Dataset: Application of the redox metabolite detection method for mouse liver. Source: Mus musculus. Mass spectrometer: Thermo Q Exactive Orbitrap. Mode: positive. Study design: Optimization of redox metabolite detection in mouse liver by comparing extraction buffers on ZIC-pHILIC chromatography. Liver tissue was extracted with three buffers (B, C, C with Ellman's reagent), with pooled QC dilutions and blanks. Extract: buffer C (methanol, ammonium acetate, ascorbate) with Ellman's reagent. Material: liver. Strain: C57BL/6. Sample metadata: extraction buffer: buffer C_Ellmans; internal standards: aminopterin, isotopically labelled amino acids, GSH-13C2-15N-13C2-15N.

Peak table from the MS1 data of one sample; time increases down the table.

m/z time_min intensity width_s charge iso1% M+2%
172.072 8.54 4.3e4 7 - - -
230.006 8.54 3.5e4 17 - - -
298.096 8.57 2.2e5 15 - - -
286.139 8.57 2.1e5 18 - - -
234.108 8.57 1.7e5 13 - - -
221.063 8.57 1.4e5 13 - - -
123.989 8.57 1.3e5 22 - - -
323.021 8.57 9.2e4 15 - - -
453.053 8.57 8.6e4 13 - - -
495.076 8.57 5.7e4 22 - - -
215.064 8.57 5.3e4 13 - - -
270.119 8.57 5.3e4 33 - - -
469.079 8.57 5.0e4 10 - - -
178.071 8.57 5.0e4 15 - - -
303.202 8.57 5.0e4 9 - - -
340.111 8.57 4.8e4 6 - - -
200.103 8.57 4.4e4 16 - - -
143.995 8.57 4.3e4 10 - - -
187.108 8.57 4.3e4 10 - - -
557.247 8.57 4.0e4 20 - - -
416.079 8.57 3.7e4 16 - - -
230.027 8.59 1.9e5 16 - - -
397.078 8.59 1.8e5 25 - - -
235.021 8.59 1.1e5 12 - - -
146.081 8.59 1.0e5 18 - - -
320.170 8.59 9.6e4 13 - - -
227.103 8.59 6.6e4 18 - - -
807.571 8.59 4.9e4 6 - - -
380.155 8.59 4.0e4 28 - - -
124.039 8.59 3.3e4 13 - - -
310.113 8.62 2.5e5 15 - - -
407.076 8.62 2.2e5 24 1 18 -
281.030 8.62 1.3e5 13 - - -
274.092 8.62 1.2e5 16 - - -
260.160 8.62 1.1e5 13 - - -
292.102 8.62 8.5e4 15 - - -
177.087 8.62 5.6e4 13 - - -
205.118 8.62 5.5e4 9 - - -
349.100 8.62 3.8e4 7 - - -
252.123 8.62 3.7e4 10 - - -
